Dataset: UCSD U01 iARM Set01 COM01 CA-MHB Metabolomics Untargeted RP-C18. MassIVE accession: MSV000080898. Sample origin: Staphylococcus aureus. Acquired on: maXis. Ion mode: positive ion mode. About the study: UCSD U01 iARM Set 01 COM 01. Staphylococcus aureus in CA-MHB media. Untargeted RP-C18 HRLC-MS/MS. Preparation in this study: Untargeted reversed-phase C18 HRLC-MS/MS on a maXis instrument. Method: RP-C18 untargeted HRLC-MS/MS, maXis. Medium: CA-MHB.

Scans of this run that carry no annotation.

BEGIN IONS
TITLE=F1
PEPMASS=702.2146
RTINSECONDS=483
149.0491 8
167.0598 11
223.0674 50
224.0677 10
225.0470 18
281.0547 10
285.0125 28
297.0856 13
299.0646 54
300.0672 15
301.0634 9
355.0726 100
356.0731 34
357.0694 19
359.0302 43
360.0310 12
361.0298 9
371.1030 29
372.1039 10
373.0880 8
429.0910 23
430.0926 9
END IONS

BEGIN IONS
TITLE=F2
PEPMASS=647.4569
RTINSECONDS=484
147.1208 6
291.1160 4
347.1765 12
348.1826 4
403.2458 5
441.2956 10
442.2943 5
623.4247 3
645.4965 15
647.4526 100
END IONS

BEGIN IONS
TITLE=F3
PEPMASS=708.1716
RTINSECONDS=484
167.0597 11
223.0680 25
224.0713 13
225.0623 22
285.0132 10
287.0126 19
299.0640 19
300.0681 17
301.0634 28
355.0739 22
356.0717 29
357.0719 45
358.0707 37
359.0334 15
359.0674 11
360.0326 12
361.0294 22
362.0322 11
373.1044 15
431.0890 13
432.0888 15
708.1699 100
END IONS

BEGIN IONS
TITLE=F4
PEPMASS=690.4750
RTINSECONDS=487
157.1266 6
190.9050 4
208.9124 3
371.2400 3
686.8077 12
687.1407 15
687.4785 16
688.1243 3
690.4750 100
END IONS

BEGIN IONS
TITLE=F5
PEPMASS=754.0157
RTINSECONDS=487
87.0528 37
709.3722 72
710.3870 92
711.3809 100
712.3804 51
733.4963 25
END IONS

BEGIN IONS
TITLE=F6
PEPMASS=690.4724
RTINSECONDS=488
157.1260 7
190.9068 4
686.8089 5
687.1432 9
687.4772 9
687.8116 2
690.4750 100
END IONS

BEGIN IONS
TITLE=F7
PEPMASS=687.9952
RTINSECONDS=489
99.0866 45
117.0969 84
157.1273 100
175.1351 40
190.9027 58
355.0694 40
359.0281 42
END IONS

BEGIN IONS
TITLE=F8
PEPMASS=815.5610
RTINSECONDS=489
117.0951 6
175.1367 3
186.1274 5
215.1447 2
233.1799 3
291.2234 2
815.5633 100
END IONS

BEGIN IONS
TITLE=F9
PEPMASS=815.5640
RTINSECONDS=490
117.0955 7
157.1093 1
175.1360 4
186.1280 4
190.9079 1
233.1771 5
389.2568 2
447.2853 1
813.5742 2
815.5641 100
END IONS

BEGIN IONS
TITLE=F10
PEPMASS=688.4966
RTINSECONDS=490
157.1275 35
190.9073 37
686.7996 100
END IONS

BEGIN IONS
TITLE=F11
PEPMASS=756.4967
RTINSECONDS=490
87.0497 14
117.0985 7
203.1326 7
712.3842 7
756.4959 100
END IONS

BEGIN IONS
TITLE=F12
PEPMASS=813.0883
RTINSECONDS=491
117.0956 100
175.1387 70
186.1289 41
215.1478 23
233.1759 48
END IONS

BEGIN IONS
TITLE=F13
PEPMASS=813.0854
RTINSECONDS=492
115.0815 33
117.0977 100
175.1375 66
186.1292 30
233.1784 46
291.2168 23
505.3360 24
END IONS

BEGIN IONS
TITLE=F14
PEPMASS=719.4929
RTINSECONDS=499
99.0847 3
157.1280 8
177.1241 3
495.2771 3
551.3335 7
607.3781 5
637.5358 4
663.4697 3
717.5207 3
719.4938 100
END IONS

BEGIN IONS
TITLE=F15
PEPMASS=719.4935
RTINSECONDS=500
157.1272 5
215.1752 3
439.2039 3
495.2680 7
551.3290 6
607.3926 9
608.3894 4
663.4550 4
719.4945 100
END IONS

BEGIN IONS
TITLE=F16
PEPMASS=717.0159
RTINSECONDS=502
157.1270 100
607.4007 53
END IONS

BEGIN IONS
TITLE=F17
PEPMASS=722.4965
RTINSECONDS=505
495.2661 30
496.2707 6
497.2835 4
551.3299 38
552.3310 21
607.3929 60
608.3959 14
609.4034 5
663.4529 42
664.4606 20
665.4581 5
685.4371 100
686.4391 18
719.4991 24
720.0035 19
720.4982 10
720.9927 4
END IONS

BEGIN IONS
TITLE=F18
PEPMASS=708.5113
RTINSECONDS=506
157.1263 5
439.1969 15
495.2686 72
496.2752 20
551.3297 84
552.3286 29
553.3322 10
607.3906 100
608.3987 36
609.4039 6
663.4554 77
664.4573 42
665.4592 7
704.9809 8
705.4677 10
705.8029 6
706.1520 57
706.4862 71
706.8159 50
END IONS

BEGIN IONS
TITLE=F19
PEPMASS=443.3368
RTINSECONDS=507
344.6671 7
352.6788 40
353.1872 15
353.6754 15
354.1862 11
399.2412 9
443.3354 100
END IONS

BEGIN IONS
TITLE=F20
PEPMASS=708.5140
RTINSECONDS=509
117.0953 5
439.2019 15
495.2679 67
496.2745 18
551.3279 68
552.3314 27
553.3350 8
607.3927 86
608.3945 40
609.3979 8
663.4559 78
664.4600 36
665.4628 7
704.9736 15
705.4709 14
705.7993 9
706.1511 83
706.4882 100
706.8209 64
END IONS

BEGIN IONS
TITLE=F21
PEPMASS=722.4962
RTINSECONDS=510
495.2651 30
496.2692 16
497.2752 6
551.3333 67
552.3326 24
607.3917 72
608.3958 21
609.4003 7
663.4540 38
664.4585 26
685.3253 5
685.4363 100
686.4304 10
719.4965 14
720.4976 8
END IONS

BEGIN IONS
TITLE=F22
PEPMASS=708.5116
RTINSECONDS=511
439.2088 7
495.2646 41
496.2711 24
551.3304 70
552.3314 16
607.3925 61
608.3915 26
609.4025 5
663.4540 53
664.4628 18
665.4657 5
704.9769 9
705.4750 9
706.0805 6
706.1544 100
706.4852 99
706.8179 52
END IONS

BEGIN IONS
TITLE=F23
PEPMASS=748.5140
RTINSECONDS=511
157.1291 4
748.5148 100
END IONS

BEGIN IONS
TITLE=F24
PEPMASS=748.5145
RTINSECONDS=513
157.1269 6
175.1384 5
748.5175 100
END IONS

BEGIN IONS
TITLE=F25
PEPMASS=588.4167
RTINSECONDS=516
558.0199 93
586.0493 100
END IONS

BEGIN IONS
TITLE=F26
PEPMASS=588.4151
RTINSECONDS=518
117.0960 97
558.0179 100
END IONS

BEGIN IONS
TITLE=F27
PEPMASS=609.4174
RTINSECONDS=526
117.0964 4
313.2004 3
609.4127 100
END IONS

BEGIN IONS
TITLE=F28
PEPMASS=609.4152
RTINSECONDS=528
117.0980 6
175.1380 3
190.9027 2
351.2263 2
438.2898 2
606.4275 3
609.4160 100
END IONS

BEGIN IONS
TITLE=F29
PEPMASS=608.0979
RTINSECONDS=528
175.1417 71
233.1816 59
389.2514 55
605.3873 79
605.4207 100
END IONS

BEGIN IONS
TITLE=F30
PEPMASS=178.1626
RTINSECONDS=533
134.1019 6
135.1076 4
136.1174 4
148.1147 11
149.1246 100
150.1271 16
178.1637 36
END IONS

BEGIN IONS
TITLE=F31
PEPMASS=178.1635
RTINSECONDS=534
134.1016 9
135.1103 4
148.1151 13
149.1247 100
150.1281 11
178.1636 44
END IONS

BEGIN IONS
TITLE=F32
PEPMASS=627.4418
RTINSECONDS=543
117.0961 9
175.1388 24
233.1747 12
285.0135 11
299.0663 21
355.0786 13
371.1029 14
624.0372 100
625.0240 12
END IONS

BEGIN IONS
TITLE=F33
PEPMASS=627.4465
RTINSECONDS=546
81.0372 18
117.0956 46
175.1372 41
215.1486 26
223.0677 21
267.0138 18
299.0656 34
389.2554 17
447.2914 15
505.3477 15
513.2571 16
621.4084 16
624.0323 100
625.0367 37
625.3754 18
END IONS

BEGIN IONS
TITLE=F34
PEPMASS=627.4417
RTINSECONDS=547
117.0962 44
157.1292 11
175.1380 36
233.1769 18
255.1622 13
313.2014 14
355.0766 24
356.0733 17
371.1086 11
371.2393 19
505.3344 10
542.0011 12
624.0342 100
625.0355 16
END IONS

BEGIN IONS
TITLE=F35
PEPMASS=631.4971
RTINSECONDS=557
223.0696 8
299.0641 5
355.0719 7
357.0651 6
418.2488 7
419.2558 8
474.3160 89
475.3111 31
530.3765 100
531.3800 22
532.3914 5
586.4389 76
587.4388 24
588.4431 9
628.7621 91
629.0402 5
629.0937 88
629.4285 46
629.7622 18
END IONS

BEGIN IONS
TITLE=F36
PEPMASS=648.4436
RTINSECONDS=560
115.0806 4
117.0945 4
175.1362 6
186.1272 3
233.1810 4
608.4197 31
609.4221 10
646.4349 6
646.9266 5
648.4438 100
END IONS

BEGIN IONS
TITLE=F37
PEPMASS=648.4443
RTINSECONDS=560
115.0852 3
117.0946 8
157.1098 2
175.1359 3
313.2029 3
331.2149 3
608.4216 15
609.4193 4
646.4290 6
646.9183 4
648.4446 100
END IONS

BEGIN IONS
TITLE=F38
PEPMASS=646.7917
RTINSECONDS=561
117.0970 77
175.1377 31
186.1295 52
233.1817 32
409.2666 22
608.4229 100
609.4219 30
END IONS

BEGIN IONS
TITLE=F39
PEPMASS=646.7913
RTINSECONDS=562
115.0819 28
117.0966 100
175.1389 37
186.1308 37
233.1795 35
371.2383 27
389.2535 37
608.4164 65
END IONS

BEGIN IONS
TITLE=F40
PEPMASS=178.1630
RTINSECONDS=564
134.1025 8
135.1082 7
148.1161 15
149.1246 100
150.1306 5
178.1638 48
END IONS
